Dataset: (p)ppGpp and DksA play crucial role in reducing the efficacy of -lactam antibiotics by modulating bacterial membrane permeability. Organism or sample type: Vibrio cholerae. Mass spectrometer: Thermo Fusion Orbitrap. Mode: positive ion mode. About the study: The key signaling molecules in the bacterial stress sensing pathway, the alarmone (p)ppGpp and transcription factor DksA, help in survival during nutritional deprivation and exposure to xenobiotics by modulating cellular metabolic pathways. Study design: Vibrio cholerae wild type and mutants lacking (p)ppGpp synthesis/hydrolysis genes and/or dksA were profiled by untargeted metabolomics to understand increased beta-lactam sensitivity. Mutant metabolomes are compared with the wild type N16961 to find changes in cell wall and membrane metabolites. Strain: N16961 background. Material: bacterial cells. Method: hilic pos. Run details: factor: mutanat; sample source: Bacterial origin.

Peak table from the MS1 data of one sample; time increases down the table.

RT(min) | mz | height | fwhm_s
21.28 | 631.4867 | 5.2e3 | 66
21.28 | 72.0809 | 5.2e3 | 46
21.28 | 766.3097 | 5.1e3 | 60
21.31 | 629.4896 | 7.5e3 | 117
21.31 | 246.1601 | 6.4e3 | 20
21.31 | 388.7314 | 6.2e3 | 112
21.31 | 191.1179 | 5.9e3 | 41
21.31 | 230.8101 | 5.1e3 | 44
21.34 | 768.3069 | 7.3e3 | 35
21.34 | 198.1601 | 6.2e3 | 69
21.34 | 403.6970 | 5.4e3 | 18
21.37 | 192.1383 | 1.8e4 | 41
21.37 | 567.5364 | 7.9e3 | 51
21.37 | 382.6699 | 6.1e3 | 83
21.37 | 157.1336 | 5.6e3 | 27
21.43 | 450.6102 | 6.8e3 | 34
21.43 | 454.1710 | 6.8e3 | 11
21.43 | 235.1904 | 5.9e3 | 115
21.43 | 286.2377 | 5.5e3 | 35
21.43 | 701.4253 | 5.3e3 | 28
21.43 | 243.2876 | 5.2e3 | 12
21.43 | 945.2878 | 5.1e3 | 12
21.43 | 717.3984 | 5.0e3 | 21
21.46 | 139.1231 | 5.1e3 | 23
21.49 | 719.3959 | 7.7e3 | 122
21.49 | 974.1305 | 5.7e3 | 27
21.52 | 314.7988 | 7.0e3 | 133
21.52 | 663.4351 | 6.9e3 | 115
21.52 | 240.8662 | 5.9e3 | 145
21.52 | 703.4218 | 5.4e3 | 73
21.55 | 178.1227 | 3.4e4 | 62
21.55 | 306.3004 | 6.0e3 | 92
21.58 | 101.1074 | 6.5e3 | 112
21.58 | 351.3299 | 5.2e3 | 41
21.61 | 221.1384 | 5.3e3 | 85
21.64 | 364.3422 | 5.0e3 | 66
21.67 | 627.4922 | 6.5e3 | 112
21.67 | 614.4842 | 5.1e3 | 51
21.69 | 357.2403 | 5.7e3 | 76
21.72 | 390.7289 | 6.7e3 | 137
21.75 | 144.1213 | 7.0e3 | 89
21.75 | 116.0707 | 5.2e3 | 114
21.78 | 784.2805 | 5.8e3 | 12
21.78 | 795.3252 | 5.2e3 | 16
21.78 | 367.7048 | 5.0e3 | 43
21.81 | 184.1445 | 4.4e4 | 117
21.81 | 913.3392 | 6.8e3 | 34
21.81 | 974.1307 | 6.7e3 | 21
21.81 | 342.6831 | 5.6e3 | 37
21.84 | 143.1180 | 6.7e4 | 114
21.84 | 403.6970 | 5.7e3 | 30
21.84 | 320.7222 | 5.5e3 | 20
21.84 | 81.0449 | 5.3e3 | 53
21.87 | 178.1339 | 1.1e4 | 32
21.87 | 407.6919 | 5.8e3 | 9
21.87 | 706.3536 | 5.7e3 | 74
21.87 | 680.3975 | 5.2e3 | 69
21.90 | 712.3454 | 6.4e3 | 82
21.90 | 425.6632 | 5.8e3 | 44
21.90 | 329.7645 | 5.5e3 | 129
21.93 | 976.1274 | 5.8e3 | 43
21.93 | 228.8130 | 5.6e3 | 34
21.93 | 185.1478 | 5.4e3 | 21
21.99 | 405.6943 | 7.2e3 | 110
21.99 | 351.3300 | 6.3e3 | 25
21.99 | 414.4055 | 5.1e3 | 12
22.05 | 139.0696 | 5.1e3 | 20
22.08 | 556.2753 | 5.9e3 | 39
22.08 | 557.5543 | 5.3e3 | 11
22.11 | 112.0758 | 5.8e3 | 82
22.14 | 473.2648 | 3.2e4 | 12
22.14 | 197.8733 | 8.1e3 | 167
22.20 | 128.1435 | 1.7e4 | 34
22.23 | 289.2374 | 5.6e3 | 28
22.29 | 994.0990 | 6.3e3 | 23
22.29 | 361.9814 | 6.3e3 | 44
22.29 | 262.1802 | 5.4e3 | 32
22.29 | 99.1170 | 5.3e3 | 23
22.35 | 583.5103 | 5.5e3 | 32
22.35 | 364.3422 | 5.1e3 | 27
22.37 | 570.4578 | 6.2e3 | 27
22.37 | 98.0602 | 5.1e3 | 30
22.40 | 969.1752 | 6.3e3 | 64
22.43 | 912.3785 | 5.5e3 | 71
22.43 | 86.0602 | 5.1e3 | 18
22.46 | 532.5325 | 5.8e3 | 46
22.46 | 511.1942 | 5.8e3 | 27
22.46 | 351.3300 | 5.4e3 | 32
22.49 | 453.1676 | 3.8e4 | 14
22.52 | 567.5364 | 7.5e3 | 57
22.55 | 770.3041 | 6.2e3 | 12
22.55 | 81.0449 | 6.0e3 | 53
22.55 | 299.0541 | 5.9e3 | 12
22.64 | 434.3126 | 3.0e4 | 11
22.67 | 329.1726 | 6.3e3 | 66
22.73 | 263.2493 | 6.0e3 | 16
22.73 | 873.4781 | 5.4e3 | 23
22.79 | 792.7899 | 5.7e3 | 16
